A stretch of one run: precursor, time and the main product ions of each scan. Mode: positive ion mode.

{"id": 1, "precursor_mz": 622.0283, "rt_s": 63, "productMz": [331.958,393.968,413.978,415.976,455.986,475.992,477.986,540.006,558.017,622.030], "intensity": [2,5,3,3,4,4,8,18,6,100]}

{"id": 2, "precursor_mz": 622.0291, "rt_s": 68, "productMz": [289.940,331.955,393.971,415.971,455.983,475.994,477.987,540.004,558.016,622.028], "intensity": [3,3,4,2,4,4,5,15,4,100]}

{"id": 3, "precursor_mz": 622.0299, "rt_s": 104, "productMz": [269.942,393.975,413.975,455.991,475.996,477.986,540.004,541.005,558.018,622.030], "intensity": [3,5,3,3,4,5,20,3,7,100]}

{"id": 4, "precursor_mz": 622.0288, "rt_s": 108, "productMz": [331.954,393.973,413.974,415.977,455.988,475.992,477.989,540.007,558.017,622.030], "intensity": [3,5,3,4,3,4,7,20,7,100]}

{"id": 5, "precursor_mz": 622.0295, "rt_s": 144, "productMz": [287.951,331.958,393.971,413.977,455.990,475.992,477.992,540.006,558.016,622.029], "intensity": [3,3,4,3,3,4,9,18,7,100]}

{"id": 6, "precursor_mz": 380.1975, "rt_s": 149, "productMz": [130.051,200.153,213.091,227.113,255.113,272.137,273.139,315.181,316.183,375.181], "intensity": [11,12,10,11,18,100,13,39,9,34]}

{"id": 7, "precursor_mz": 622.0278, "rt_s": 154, "productMz": [331.958,393.972,413.976,415.972,455.988,475.993,477.990,540.006,558.014,622.031], "intensity": [4,4,3,3,3,4,7,19,5,100]}

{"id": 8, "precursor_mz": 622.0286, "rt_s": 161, "productMz": [244.130,331.957,393.974,413.976,455.987,475.997,477.991,540.007,558.016,622.030], "intensity": [4,4,4,3,4,5,6,17,6,100]}

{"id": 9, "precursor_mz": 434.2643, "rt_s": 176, "productMz": [129.105,147.079,216.136,217.135,244.132,245.132,256.167,263.141,297.192,315.204], "intensity": [38,44,34,30,100,30,24,19,24,24]}

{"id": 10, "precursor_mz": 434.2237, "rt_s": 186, "productMz": [110.073,120.081,129.105,166.066,176.118,226.121,244.132,251.151,263.140,337.153], "intensity": [77,29,73,23,29,40,20,21,100,23]}

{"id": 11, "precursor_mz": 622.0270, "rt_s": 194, "productMz": [197.130,326.210,393.970,413.977,455.987,475.995,477.991,540.008,558.018,622.032], "intensity": [3,3,4,4,4,3,5,18,5,100]}

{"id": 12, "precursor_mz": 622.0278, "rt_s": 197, "productMz": [229.154,326.207,331.958,393.971,455.990,475.996,477.990,540.007,558.014,622.031], "intensity": [3,4,3,4,5,4,6,18,6,100]}

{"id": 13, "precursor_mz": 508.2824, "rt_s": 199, "productMz": [136.078,155.084,183.151,217.134,229.157,230.157,233.134,244.167,252.137,337.224], "intensity": [32,38,25,26,100,20,16,34,17,40]}

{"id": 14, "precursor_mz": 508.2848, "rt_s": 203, "productMz": [136.077,155.082,183.150,217.136,229.156,230.159,244.166,249.160,252.134,337.225], "intensity": [40,14,17,18,100,17,26,16,16,29]}

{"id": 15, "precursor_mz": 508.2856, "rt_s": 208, "productMz": [136.077,155.083,183.152,217.136,229.155,233.131,244.167,252.136,337.225,365.220], "intensity": [47,50,31,56,32,26,75,38,100,52]}

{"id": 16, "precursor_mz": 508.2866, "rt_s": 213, "productMz": [136.077,155.083,183.151,217.136,226.156,233.130,244.167,252.135,337.224,365.219], "intensity": [37,43,27,63,21,29,67,34,100,54]}

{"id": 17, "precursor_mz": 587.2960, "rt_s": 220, "productMz": [136.077,155.084,183.151,217.134,233.130,252.142,261.126,270.184,337.224,365.219], "intensity": [24,36,24,29,30,19,29,100,52,24]}

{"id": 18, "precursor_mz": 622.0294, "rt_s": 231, "productMz": [318.180,331.956,393.972,413.976,455.987,475.992,477.989,540.006,558.020,622.030], "intensity": [3,4,5,3,3,3,6,17,5,100]}

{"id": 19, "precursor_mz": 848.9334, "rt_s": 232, "productMz": [226.125,244.132,245.134,341.183,342.188,446.212,474.210,475.214,684.346,685.351], "intensity": [5,31,5,100,18,6,22,5,10,6]}

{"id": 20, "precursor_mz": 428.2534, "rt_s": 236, "productMz": [169.134,171.115,197.130,199.111,263.142,280.170,296.199,298.179,299.180,397.244], "intensity": [36,20,49,40,45,22,36,100,15,49]}

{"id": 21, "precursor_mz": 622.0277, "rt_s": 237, "productMz": [318.184,331.956,393.972,413.983,415.971,475.992,477.992,540.007,558.018,622.031], "intensity": [3,4,4,3,3,3,7,17,5,100]}

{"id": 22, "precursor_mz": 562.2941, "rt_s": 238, "productMz": [120.082,129.103,217.136,226.156,245.130,263.141,264.145,326.174,373.224,536.284], "intensity": [30,12,12,38,18,100,16,20,15,19]}

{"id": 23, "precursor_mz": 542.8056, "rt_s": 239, "productMz": [169.134,197.131,230.115,263.141,264.143,296.200,298.178,331.164,360.193,361.195], "intensity": [20,25,26,100,19,29,12,12,54,11]}

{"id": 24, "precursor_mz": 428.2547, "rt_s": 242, "productMz": [169.135,171.116,197.131,199.112,263.139,280.168,296.199,298.178,299.182,397.243], "intensity": [23,18,45,41,43,19,39,100,18,51]}

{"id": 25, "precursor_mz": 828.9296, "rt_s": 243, "productMz": [209.092,226.121,244.130,323.173,341.184,342.186,395.228,434.203,526.270,673.339], "intensity": [10,24,39,10,100,17,11,23,12,11]}

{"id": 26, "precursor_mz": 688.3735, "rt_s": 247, "productMz": [116.071,155.084,169.135,197.131,338.136,339.140,409.210,410.225,437.204,438.204], "intensity": [16,22,96,25,100,14,59,14,56,12]}

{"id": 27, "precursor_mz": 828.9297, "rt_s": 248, "productMz": [226.121,244.130,323.175,341.184,342.185,395.228,406.208,434.203,526.267,673.338], "intensity": [26,41,11,100,18,12,9,24,12,10]}

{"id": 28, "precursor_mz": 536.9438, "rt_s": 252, "productMz": [120.081,129.104,169.135,217.134,226.156,240.138,245.132,263.140,371.183,389.197], "intensity": [37,35,30,38,57,32,23,100,30,22]}

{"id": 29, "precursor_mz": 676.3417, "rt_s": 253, "productMz": [120.082,129.104,181.102,217.138,226.156,229.105,263.141,264.143,326.171,376.172], "intensity": [12,13,11,17,34,10,100,18,12,15]}

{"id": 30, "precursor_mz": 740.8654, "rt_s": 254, "productMz": [185.093,217.136,226.155,233.099,245.131,261.095,263.141,264.144,326.174,389.223], "intensity": [14,27,24,18,14,11,100,14,10,9]}

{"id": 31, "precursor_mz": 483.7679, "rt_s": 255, "productMz": [169.135,197.130,263.140,292.130,296.199,310.142,360.192,381.213,395.266,409.208], "intensity": [68,76,100,20,92,30,40,25,31,29]}

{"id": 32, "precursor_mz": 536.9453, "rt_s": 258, "productMz": [120.082,129.104,169.135,197.131,217.136,226.156,240.137,245.134,263.140,389.196], "intensity": [19,44,22,24,31,60,25,18,100,20]}

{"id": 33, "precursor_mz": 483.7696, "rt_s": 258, "productMz": [169.135,197.131,263.141,296.199,310.144,360.191,381.215,393.251,395.265,409.210], "intensity": [55,72,100,83,26,36,24,20,29,30]}

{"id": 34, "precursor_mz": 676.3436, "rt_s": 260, "productMz": [120.081,181.098,209.094,217.134,226.154,245.131,263.141,264.143,326.173,376.171], "intensity": [19,12,13,18,22,14,100,17,16,13]}

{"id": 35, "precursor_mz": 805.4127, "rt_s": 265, "productMz": [129.105,169.132,209.094,226.153,240.136,263.141,264.145,326.176,360.197,389.193], "intensity": [9,8,10,12,11,100,20,8,21,16]}

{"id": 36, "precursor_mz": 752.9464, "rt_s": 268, "productMz": [195.114,197.130,211.147,263.141,264.143,308.198,360.193,361.196,638.349,751.437], "intensity": [3,3,5,49,7,4,100,18,4,3]}

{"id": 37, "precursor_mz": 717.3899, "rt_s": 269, "productMz": [169.134,245.116,310.141,342.183,381.214,409.208,410.211,480.279,508.277,583.321], "intensity": [21,100,29,30,40,84,18,20,32,33]}

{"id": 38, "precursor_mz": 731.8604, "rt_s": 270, "productMz": [129.103,181.100,217.135,226.156,227.156,263.141,264.145,326.176,360.194,585.325], "intensity": [6,9,19,27,9,100,16,7,10,6]}

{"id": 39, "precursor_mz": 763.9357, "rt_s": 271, "productMz": [183.151,211.146,263.141,264.143,360.191,361.195,382.173,707.397,707.897,708.396], "intensity": [11,14,43,7,100,19,5,18,13,5]}

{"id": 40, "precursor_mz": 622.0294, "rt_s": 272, "productMz": [289.950,331.955,393.973,415.971,455.987,475.988,477.986,540.007,558.012,622.028], "intensity": [3,3,5,3,3,5,6,17,5,100]}

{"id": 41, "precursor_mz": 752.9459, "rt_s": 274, "productMz": [195.114,197.129,211.147,263.140,264.145,308.197,360.193,361.196,409.243,638.353], "intensity": [3,3,4,52,9,5,100,20,3,3]}

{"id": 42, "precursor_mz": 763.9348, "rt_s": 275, "productMz": [183.150,211.147,263.141,264.144,360.192,361.197,527.794,707.395,707.896,708.394], "intensity": [13,13,48,6,100,21,7,22,11,6]}

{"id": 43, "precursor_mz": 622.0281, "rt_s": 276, "productMz": [289.948,393.971,413.972,455.991,475.989,477.988,540.007,541.011,558.014,622.030], "intensity": [3,5,3,3,4,7,15,3,5,100]}

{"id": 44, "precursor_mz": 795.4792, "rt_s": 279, "productMz": [199.109,209.094,211.147,227.104,231.172,280.167,308.162,326.173,393.249,441.308], "intensity": [57,65,79,47,100,93,48,74,47,46]}

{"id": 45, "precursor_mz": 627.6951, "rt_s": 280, "productMz": [136.077,169.135,181.099,197.130,231.173,258.103,264.136,275.106,292.131,421.174], "intensity": [91,26,52,15,28,15,15,21,100,30]}

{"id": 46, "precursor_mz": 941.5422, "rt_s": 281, "productMz": [136.077,169.134,181.098,197.131,211.147,231.174,275.104,292.131,421.172,441.307], "intensity": [36,17,26,15,20,18,16,100,65,30]}

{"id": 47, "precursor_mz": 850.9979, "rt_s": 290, "productMz": [169.135,183.151,211.147,231.172,338.136,409.210,437.205,438.206,441.308,550.287], "intensity": [34,16,27,50,48,57,100,22,29,25]}

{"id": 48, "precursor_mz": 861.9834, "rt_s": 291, "productMz": [169.135,183.152,211.147,231.173,338.138,409.209,437.204,441.309,500.282,861.987], "intensity": [42,16,19,32,25,35,50,17,14,100]}

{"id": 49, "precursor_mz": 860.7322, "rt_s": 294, "productMz": [169.135,183.148,211.148,231.172,338.138,409.208,437.203,438.207,441.311,550.286], "intensity": [88,48,56,63,79,85,100,34,39,31]}

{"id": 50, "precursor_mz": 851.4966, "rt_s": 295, "productMz": [169.135,183.150,211.146,231.172,338.135,409.208,437.203,438.205,441.306,550.286], "intensity": [43,18,30,54,50,56,100,18,34,23]}

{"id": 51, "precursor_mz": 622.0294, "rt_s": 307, "productMz": [331.954,393.972,413.974,415.971,455.989,475.996,477.987,540.005,558.016,622.029], "intensity": [3,4,3,3,3,4,6,19,5,100]}

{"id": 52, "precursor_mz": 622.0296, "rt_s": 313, "productMz": [331.956,393.971,413.979,415.969,455.988,475.996,477.986,540.004,558.015,622.029], "intensity": [3,5,4,4,5,4,6,19,5,100]}

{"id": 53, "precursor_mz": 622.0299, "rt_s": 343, "productMz": [331.958,393.972,413.978,415.973,455.984,475.995,477.986,540.006,558.014,622.029], "intensity": [2,4,3,2,3,4,7,17,5,100]}

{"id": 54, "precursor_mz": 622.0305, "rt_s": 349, "productMz": [331.957,351.965,393.974,413.978,455.990,475.995,477.988,540.008,558.016,622.030], "intensity": [3,3,4,3,2,3,6,14,6,100]}

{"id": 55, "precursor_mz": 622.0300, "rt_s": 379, "productMz": [331.957,393.971,413.980,415.976,455.990,475.996,477.986,540.006,558.017,622.030], "intensity": [3,5,4,3,5,4,7,18,7,100]}

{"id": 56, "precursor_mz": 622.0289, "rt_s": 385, "productMz": [331.957,393.970,413.978,415.974,455.989,475.991,477.989,540.006,558.014,622.031], "intensity": [2,4,4,3,3,4,5,15,5,100]}

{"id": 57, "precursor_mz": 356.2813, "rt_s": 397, "productMz": [96.080,98.061,124.075,142.089,143.091,310.275,311.279,356.280], "intensity": [8,2,3,25,3,100,23,4]}

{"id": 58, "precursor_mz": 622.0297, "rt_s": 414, "productMz": [289.949,393.972,413.976,455.987,475.993,477.988,540.005,541.003,558.019,622.030], "intensity": [3,6,3,4,5,6,18,2,4,100]}

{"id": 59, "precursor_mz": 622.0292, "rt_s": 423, "productMz": [331.958,351.961,393.971,415.978,455.989,475.996,477.987,540.008,558.018,622.030], "intensity": [3,3,5,3,3,3,7,19,5,100]}

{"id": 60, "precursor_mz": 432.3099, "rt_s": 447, "productMz": [172.113,173.117,200.109,218.120,219.123,246.114,386.306,387.309,388.309,432.314], "intensity": [23,3,14,64,10,10,100,27,3,9]}

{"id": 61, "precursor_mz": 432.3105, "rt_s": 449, "productMz": [120.080,172.114,200.109,218.119,219.123,246.113,264.124,386.306,387.309,432.310], "intensity": [4,16,12,55,10,7,4,100,27,12]}

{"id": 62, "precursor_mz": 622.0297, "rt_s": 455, "productMz": [331.955,393.972,413.976,415.973,455.987,475.993,477.986,540.005,558.021,622.030], "intensity": [3,5,4,3,3,5,6,15,6,100]}

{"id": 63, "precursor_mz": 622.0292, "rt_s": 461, "productMz": [289.948,331.957,351.965,393.969,413.977,475.993,477.987,540.006,558.018,622.029], "intensity": [3,3,3,4,3,4,5,16,5,100]}

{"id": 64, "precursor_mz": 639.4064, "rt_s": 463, "productMz": [375.198,639.408], "intensity": [1,100]}

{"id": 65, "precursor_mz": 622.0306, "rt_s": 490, "productMz": [331.955,393.970,413.973,455.986,475.992,477.990,540.006,558.018,619.438,622.029], "intensity": [4,4,4,3,5,6,17,5,5,100]}

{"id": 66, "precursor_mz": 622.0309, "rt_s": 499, "productMz": [331.954,393.971,413.977,455.990,475.991,477.988,540.004,541.004,558.015,622.028], "intensity": [4,6,3,5,5,7,16,3,5,100]}

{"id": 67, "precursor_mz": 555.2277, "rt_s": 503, "productMz": [524.174,525.169,526.191,527.186,553.212,555.228], "intensity": [4,3,10,3,41,100]}

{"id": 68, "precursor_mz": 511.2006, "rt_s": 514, "productMz": [223.131,273.119,511.200], "intensity": [3,5,100]}

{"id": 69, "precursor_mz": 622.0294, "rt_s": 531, "productMz": [289.946,331.957,393.970,415.978,455.993,475.994,477.989,540.005,558.013,622.029], "intensity": [3,3,5,3,4,5,5,18,6,100]}

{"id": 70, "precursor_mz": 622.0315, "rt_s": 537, "productMz": [289.945,331.957,393.969,413.978,455.990,475.990,477.989,540.005,558.017,622.029], "intensity": [2,3,5,4,3,3,6,20,6,100]}

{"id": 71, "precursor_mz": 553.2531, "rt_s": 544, "productMz": [340.320,419.182,553.252], "intensity": [4,14,100]}

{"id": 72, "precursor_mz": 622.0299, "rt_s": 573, "productMz": [331.952,393.972,413.974,455.986,475.990,477.987,540.005,541.003,558.014,622.029], "intensity": [3,4,3,3,4,6,18,2,5,100]}

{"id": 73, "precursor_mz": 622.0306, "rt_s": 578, "productMz": [331.958,393.972,413.971,415.970,455.989,475.996,477.984,540.006,558.013,622.029], "intensity": [3,4,4,2,5,3,7,16,5,100]}

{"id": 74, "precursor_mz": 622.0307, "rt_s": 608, "productMz": [393.971,413.972,455.982,475.990,477.986,540.005,558.018,619.096,620.097,622.029], "intensity": [4,3,3,4,6,13,4,14,8,100]}

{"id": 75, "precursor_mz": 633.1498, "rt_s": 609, "productMz": [223.066,225.051,285.011,287.008,301.062,355.068,356.069,357.066,358.065,633.148], "intensity": [14,10,10,11,11,12,16,24,9,100]}

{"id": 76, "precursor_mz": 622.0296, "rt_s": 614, "productMz": [331.958,393.972,413.974,415.974,455.988,475.993,477.989,540.004,558.016,622.030], "intensity": [3,5,3,4,3,5,6,18,6,100]}

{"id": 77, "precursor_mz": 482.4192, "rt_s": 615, "productMz": [138.128,144.066,156.067,184.134,212.131,230.138,368.350,436.414,437.416,482.417], "intensity": [11,6,6,25,10,5,5,100,39,28]}

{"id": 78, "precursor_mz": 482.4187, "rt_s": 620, "productMz": [98.058,138.128,156.064,184.133,212.125,230.138,436.412,437.415,438.417,482.416], "intensity": [6,12,9,28,10,10,100,41,8,38]}

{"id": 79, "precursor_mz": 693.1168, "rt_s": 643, "productMz": [234.153,299.062,401.977,402.977,417.033,419.998,693.114], "intensity": [5,2,3,3,2,3,100]}

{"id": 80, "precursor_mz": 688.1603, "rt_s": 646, "productMz": [223.066,225.046,285.010,299.062,341.018,355.068,356.071,357.069,359.029,360.028], "intensity": [55,31,41,45,24,100,48,22,65,31]}

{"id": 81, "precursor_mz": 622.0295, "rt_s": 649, "productMz": [331.958,351.963,393.972,413.977,455.990,475.993,477.987,540.006,558.020,622.030], "intensity": [2,2,5,3,3,3,6,18,6,100]}

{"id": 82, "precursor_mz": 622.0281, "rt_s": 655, "productMz": [289.946,331.948,393.971,415.978,455.986,475.990,477.986,540.004,558.014,622.029], "intensity": [4,3,5,2,3,4,6,20,5,100]}

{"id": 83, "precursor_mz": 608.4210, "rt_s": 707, "productMz": [608.420], "intensity": [100]}

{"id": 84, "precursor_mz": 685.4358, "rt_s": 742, "productMz": [685.435], "intensity": [100]}

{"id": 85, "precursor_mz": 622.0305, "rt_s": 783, "productMz": [289.943,393.970,413.975,415.970,455.989,475.992,477.989,540.007,558.017,622.030], "intensity": [4,8,4,5,6,6,8,21,6,100]}

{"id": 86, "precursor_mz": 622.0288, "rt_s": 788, "productMz": [269.942,331.951,393.969,415.977,475.995,477.988,540.004,541.005,558.016,622.030], "intensity": [3,5,4,4,5,8,19,5,6,100]}

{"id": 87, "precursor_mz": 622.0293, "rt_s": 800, "productMz": [289.945,393.970,413.977,415.974,455.987,475.992,477.988,540.005,558.014,622.029], "intensity": [3,5,3,3,4,3,5,15,5,100]}

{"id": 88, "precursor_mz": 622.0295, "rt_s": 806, "productMz": [331.955,393.972,413.974,415.969,455.988,475.991,477.987,540.005,558.016,622.029], "intensity": [4,5,3,3,3,5,5,15,5,100]}

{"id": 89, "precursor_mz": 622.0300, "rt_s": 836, "productMz": [331.955,393.971,413.973,415.973,455.989,475.993,477.986,540.003,558.011,622.028], "intensity": [3,5,3,2,3,4,5,15,5,100]}

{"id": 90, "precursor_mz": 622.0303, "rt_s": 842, "productMz": [331.957,393.970,413.975,415.974,455.986,475.991,477.988,540.006,558.016,622.030], "intensity": [3,5,3,2,3,4,6,16,5,100]}

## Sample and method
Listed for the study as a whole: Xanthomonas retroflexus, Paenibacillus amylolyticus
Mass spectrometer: microTOF LC
Medium: 50% tryptic soy agar
Time: 24 h
Extract: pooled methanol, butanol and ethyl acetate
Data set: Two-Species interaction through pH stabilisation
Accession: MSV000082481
